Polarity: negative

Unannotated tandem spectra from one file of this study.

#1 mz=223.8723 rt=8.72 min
m/z       rel_int
61.9884   1.000
161.8844  0.849
202.0788  0.150

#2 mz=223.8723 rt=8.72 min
m/z       rel_int
61.9884   1.000
161.8845  0.846

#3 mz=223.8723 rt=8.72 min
m/z       rel_int
61.9884   1.000
161.8844  0.854

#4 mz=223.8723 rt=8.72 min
m/z       rel_int
61.9884   1.000
161.8844  0.778

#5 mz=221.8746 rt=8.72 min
m/z       rel_int
61.9885   1.000
159.8870  0.882
202.0788  0.111
221.8749  0.087

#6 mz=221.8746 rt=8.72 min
m/z       rel_int
61.9884   1.000
159.8869  0.865
202.0788  0.099
221.8745  0.067

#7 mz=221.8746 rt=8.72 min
m/z       rel_int
61.9884   1.000
159.8868  0.828
202.0788  0.155

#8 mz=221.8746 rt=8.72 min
m/z       rel_int
61.9884   1.000
159.8868  0.880

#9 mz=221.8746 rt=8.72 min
m/z       rel_int
61.9885   1.000
159.8870  0.899

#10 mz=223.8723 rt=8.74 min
m/z       rel_int
221.8746  1.000
223.8723  0.736

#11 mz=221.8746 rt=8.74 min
m/z       rel_int
186.9057  0.993
188.9040  0.438
221.8746  1.000

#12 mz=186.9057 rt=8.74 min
m/z       rel_int
61.9884   0.529
95.0138   0.158
140.9129  0.338
186.9058  1.000
